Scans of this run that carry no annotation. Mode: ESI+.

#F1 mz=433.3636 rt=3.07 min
Very strong [over 60%]: [195.035, 239.088]
Medium [5 to 25%]: [57.074]

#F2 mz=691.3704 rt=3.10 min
Very strong [over 60%]: [631.349, 691.373]
Medium [5 to 25%]: [158.997, 543.338, 571.337]
Weak [up to 5%]: [195.033]

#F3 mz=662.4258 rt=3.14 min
Very strong [over 60%]: [627.387]
Strong [25 to 60%]: [161.132, 403.241, 662.421]
Medium [5 to 25%]: [161.144, 201.144, 245.226, 385.242, 599.465, 644.422]

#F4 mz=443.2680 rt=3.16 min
Very strong [over 60%]: [309.208, 443.265]
Medium [5 to 25%]: [323.224, 327.217, 383.245]
Weak [up to 5%]: [323.246]

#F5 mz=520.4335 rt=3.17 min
Very strong [over 60%]: [467.394, 503.410]
Strong [25 to 60%]: [195.042, 520.438]
Medium [5 to 25%]: [184.070, 196.039, 223.165, 236.085, 459.309, 485.394]

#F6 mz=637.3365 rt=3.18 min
Very strong [over 60%]: [503.238, 577.275]
Strong [25 to 60%]: [232.982, 581.238]
Medium [5 to 25%]: [250.995, 325.033, 517.262, 525.189, 581.278, 619.015]

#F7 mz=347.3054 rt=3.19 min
Very strong [over 60%]: [329.297]
Strong [25 to 60%]: [347.303]
Medium [5 to 25%]: [57.078, 253.248, 254.257, 255.255]
Weak [up to 5%]: [58.079, 72.099, 124.121, 327.292]

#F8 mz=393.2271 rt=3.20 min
Very strong [over 60%]: [217.017]
Strong [25 to 60%]: [149.023, 352.310]
Medium [5 to 25%]: [201.047, 261.147, 287.902, 306.922, 357.018]
Weak [up to 5%]: [115.077, 195.032]

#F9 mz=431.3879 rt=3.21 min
Very strong [over 60%]: [165.091, 431.384]
Strong [25 to 60%]: [195.035, 237.082]
Medium [5 to 25%]: [116.967, 137.096]
Weak [up to 5%]: [134.979, 352.212, 413.342]

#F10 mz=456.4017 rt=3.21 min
Very strong [over 60%]: [456.403]
Weak [up to 5%]: [85.035]

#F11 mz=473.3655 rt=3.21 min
Very strong [over 60%]: [473.365]
Medium [5 to 25%]: [195.036, 438.318]
Weak [up to 5%]: [116.971, 279.092, 413.031]

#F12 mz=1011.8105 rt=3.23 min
Very strong [over 60%]: [667.515, 1011.808]
Medium [5 to 25%]: [309.208, 727.535]
Weak [up to 5%]: [635.487, 653.498]

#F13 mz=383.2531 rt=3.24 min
Very strong [over 60%]: [323.226]
Strong [25 to 60%]: [383.256]
Medium [5 to 25%]: [341.235]

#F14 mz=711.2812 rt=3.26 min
Very strong [over 60%]: [427.010]
Strong [25 to 60%]: [711.282]
Medium [5 to 25%]: [232.983, 324.908, 445.025]

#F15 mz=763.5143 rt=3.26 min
Very strong [over 60%]: [763.518]
Strong [25 to 60%]: [727.529]
Medium [5 to 25%]: [309.210, 383.258, 419.222, 569.294, 580.403, 635.491, 703.334, 705.484]

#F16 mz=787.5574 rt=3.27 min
Very strong [over 60%]: [443.268]
Strong [25 to 60%]: [309.209, 727.544, 787.565]
Medium [5 to 25%]: [383.246, 443.314, 635.493, 653.492, 667.525, 705.509]

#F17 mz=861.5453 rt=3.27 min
Very strong [over 60%]: [861.546]
Strong [25 to 60%]: [503.236, 577.274]
Medium [5 to 25%]: [232.986, 325.026, 517.258]
Weak [up to 5%]: [577.323, 801.408]

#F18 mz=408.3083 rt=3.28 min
Very strong [over 60%]: [221.176, 250.179, 307.251]
Strong [25 to 60%]: [206.148, 266.178, 325.273]
Medium [5 to 25%]: [81.023, 164.104, 195.055, 367.278]

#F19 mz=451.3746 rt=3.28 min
Very strong [over 60%]: [451.374]
Medium [5 to 25%]: [59.062, 433.365]
Weak [up to 5%]: [195.039]

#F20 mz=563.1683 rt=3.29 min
Very strong [over 60%]: [563.170]
Medium [5 to 25%]: [117.011, 533.166]
Weak [up to 5%]: [117.028, 195.033, 369.039, 371.049, 384.262, 481.216]

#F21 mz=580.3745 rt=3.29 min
Very strong [over 60%]: [195.035]
Strong [25 to 60%]: [219.175, 580.373]
Medium [5 to 25%]: [116.967, 520.160, 520.261, 520.322, 522.150, 539.221, 539.249]

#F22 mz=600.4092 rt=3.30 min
Very strong [over 60%]: [540.240]
Strong [25 to 60%]: [220.179, 600.414]
Medium [5 to 25%]: [219.176, 221.179, 314.985, 315.988, 559.195, 559.356, 582.449]

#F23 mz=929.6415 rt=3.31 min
Very strong [over 60%]: [929.629]
Medium [5 to 25%]: [645.174, 645.366, 645.383, 735.445, 869.451, 869.615]
Weak [up to 5%]: [323.232, 869.309, 869.351]

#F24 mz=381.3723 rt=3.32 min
Very strong [over 60%]: [195.036, 323.226, 345.348, 363.362]
Strong [25 to 60%]: [81.072, 116.965, 303.974, 321.212, 339.238]
Medium [5 to 25%]: [95.087]

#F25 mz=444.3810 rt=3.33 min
Very strong [over 60%]: [59.064, 324.223, 324.246]
Strong [25 to 60%]: [384.243]
Medium [5 to 25%]: [59.069, 250.144, 250.187]

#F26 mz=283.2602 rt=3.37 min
Very strong [over 60%]: [114.963]
Medium [5 to 25%]: [57.075, 116.967, 125.100, 127.087, 171.025, 184.103, 227.088, 247.252, 265.219]

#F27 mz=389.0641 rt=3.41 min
Very strong [over 60%]: [195.036]
Strong [25 to 60%]: [116.969]
Medium [5 to 25%]: [134.978, 371.053, 389.065]

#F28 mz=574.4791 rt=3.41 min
Very strong [over 60%]: [557.455]
Strong [25 to 60%]: [195.034, 556.437]
Medium [5 to 25%]: [196.041, 279.231]

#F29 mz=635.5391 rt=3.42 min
Very strong [over 60%]: [355.221]
Strong [25 to 60%]: [276.095, 635.540]
Medium [5 to 25%]: [337.206, 383.310, 599.422, 600.291]

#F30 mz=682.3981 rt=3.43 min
Very strong [over 60%]: [637.337, 682.393]
Medium [5 to 25%]: [297.119, 353.187, 581.284, 603.033]
Weak [up to 5%]: [59.064, 241.060, 353.199, 637.379]

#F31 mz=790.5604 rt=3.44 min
Very strong [over 60%]: [790.554]
Strong [25 to 60%]: [772.547]
Medium [5 to 25%]: [184.073]
Weak [up to 5%]: [772.414, 788.101]

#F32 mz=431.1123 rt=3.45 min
Very strong [over 60%]: [195.035, 237.083]
Medium [5 to 25%]: [116.968, 134.978]
Weak [up to 5%]: [152.989]

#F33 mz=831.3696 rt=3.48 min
Very strong [over 60%]: [831.372]
Strong [25 to 60%]: [195.039, 619.009, 813.036]
Medium [5 to 25%]: [441.985, 617.994, 618.019, 637.179, 637.355]
Weak [up to 5%]: [637.324]

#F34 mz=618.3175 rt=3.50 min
Very strong [over 60%]: [506.195, 618.313]
Strong [25 to 60%]: [562.260]
Medium [5 to 25%]: [276.096, 400.157, 441.986, 558.167, 559.154, 562.234, 600.308]

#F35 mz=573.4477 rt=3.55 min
Very strong [over 60%]: [573.452]
Strong [25 to 60%]: [195.037]
Medium [5 to 25%]: [116.967, 423.321, 441.338, 459.344, 555.437]
Weak [up to 5%]: [405.320, 423.339, 459.371]

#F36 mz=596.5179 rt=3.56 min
Very strong [over 60%]: [561.488, 579.507]
Strong [25 to 60%]: [402.194, 596.525]
Medium [5 to 25%]: [316.166, 401.192, 495.211, 525.472, 543.468, 543.493]

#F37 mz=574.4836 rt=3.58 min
Very strong [over 60%]: [557.455]
Strong [25 to 60%]: [277.218, 556.439, 574.488]
Medium [5 to 25%]: [195.035, 279.231, 351.250, 473.359, 539.334, 557.510]

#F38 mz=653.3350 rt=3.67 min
Very strong [over 60%]: [541.155, 597.220]
Strong [25 to 60%]: [369.182, 653.337]
Medium [5 to 25%]: [329.096, 352.997, 409.058, 597.249]

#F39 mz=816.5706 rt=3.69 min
Very strong [over 60%]: [816.571]
Medium [5 to 25%]: [184.072, 704.321, 798.560]
Weak [up to 5%]: [185.079, 486.147, 647.234, 648.241, 703.330, 813.984]

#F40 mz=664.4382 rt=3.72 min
Very strong [over 60%]: [629.408, 664.439]
Strong [25 to 60%]: [161.132, 301.148]
Medium [5 to 25%]: [329.130, 347.158, 405.261, 423.275, 453.371, 635.156]

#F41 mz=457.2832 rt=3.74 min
Very strong [over 60%]: [401.229]
Strong [25 to 60%]: [289.098, 345.164]
Medium [5 to 25%]: [116.968]

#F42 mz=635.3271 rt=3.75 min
Very strong [over 60%]: [635.325]
Strong [25 to 60%]: [579.256]
Medium [5 to 25%]: [219.175, 467.134, 523.200]
Weak [up to 5%]: [163.113, 223.053, 279.127, 361.104, 411.074]

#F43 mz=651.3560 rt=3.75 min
Very strong [over 60%]: [651.351]
Medium [5 to 25%]: [195.036, 595.292]
Weak [up to 5%]: [165.035, 297.121, 353.182, 539.262, 633.017]

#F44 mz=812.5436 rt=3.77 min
Very strong [over 60%]: [812.539]
Medium [5 to 25%]: [184.072, 617.172, 618.180, 794.540]
Weak [up to 5%]: [616.164, 618.472, 753.456, 753.480, 794.576]

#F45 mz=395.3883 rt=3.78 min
Very strong [over 60%]: [201.044]
Strong [25 to 60%]: [395.388]
Medium [5 to 25%]: [140.988, 195.036, 219.056, 232.985, 233.987, 263.241, 293.001]
Weak [up to 5%]: [98.941]

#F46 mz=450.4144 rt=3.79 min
Very strong [over 60%]: [347.317]
Strong [25 to 60%]: [195.037, 433.385]
Medium [5 to 25%]: [60.088, 89.062, 151.095, 223.104, 267.033, 415.359, 433.405]

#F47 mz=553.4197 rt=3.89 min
Very strong [over 60%]: [553.422]
Medium [5 to 25%]: [59.064]

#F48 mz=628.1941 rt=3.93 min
Very strong [over 60%]: [355.069, 371.100]
Strong [25 to 60%]: [445.119, 628.192]
Medium [5 to 25%]: [207.032, 223.063, 266.999, 281.050, 341.018, 429.087]

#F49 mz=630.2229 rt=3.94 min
Very strong [over 60%]: [357.067, 373.098]
Strong [25 to 60%]: [355.069, 356.071, 371.101, 372.102, 447.116]
Medium [5 to 25%]: [223.063, 281.050, 431.087]

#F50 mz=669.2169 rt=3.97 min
Very strong [over 60%]: [441.988, 618.013]
Strong [25 to 60%]: [440.974, 515.906, 635.005, 636.033]
Medium [5 to 25%]: [59.062, 339.884, 442.019, 575.963]

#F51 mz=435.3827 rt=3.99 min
Very strong [over 60%]: [195.035, 435.379]
Strong [25 to 60%]: [116.969, 229.003, 314.982, 417.365]
Medium [5 to 25%]: [184.074, 185.119, 375.998, 417.385]

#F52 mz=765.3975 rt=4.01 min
Very strong [over 60%]: [748.373]
Strong [25 to 60%]: [542.208]
Medium [5 to 25%]: [294.088, 486.134, 765.398]
Weak [up to 5%]: [378.178]

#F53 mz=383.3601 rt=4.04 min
Very strong [over 60%]: [59.065]
Strong [25 to 60%]: [81.072]
Medium [5 to 25%]: [107.088, 172.981]

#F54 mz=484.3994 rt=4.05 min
Very strong [over 60%]: [411.263]
Medium [5 to 25%]: [175.020, 231.079, 231.090, 355.201, 355.223, 411.294, 467.338]
Weak [up to 5%]: [175.012]

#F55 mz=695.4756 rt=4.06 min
Very strong [over 60%]: [580.538]
Strong [25 to 60%]: [501.351, 695.476]
Medium [5 to 25%]: [580.574]

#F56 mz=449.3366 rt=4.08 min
Very strong [over 60%]: [59.066, 116.971, 330.932]
Medium [5 to 25%]: [272.968]

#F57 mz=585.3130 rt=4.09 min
Very strong [over 60%]: [195.036]
Medium [5 to 25%]: [116.969, 585.312]

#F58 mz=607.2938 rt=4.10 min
Very strong [over 60%]: [413.265]
Strong [25 to 60%]: [217.019, 607.297]
Medium [5 to 25%]: [413.060, 524.983]
Weak [up to 5%]: [413.036]

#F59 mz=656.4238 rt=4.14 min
Very strong [over 60%]: [195.035, 462.393, 639.304]
Strong [25 to 60%]: [583.259]
Medium [5 to 25%]: [116.966, 195.063, 415.361, 444.375, 596.392]

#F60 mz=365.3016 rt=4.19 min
Very strong [over 60%]: [195.053]
Strong [25 to 60%]: [201.000]
Medium [5 to 25%]: [55.062]

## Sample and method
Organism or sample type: Homo sapiens
Material: plasma
Method: QTOF positive mode
Dataset: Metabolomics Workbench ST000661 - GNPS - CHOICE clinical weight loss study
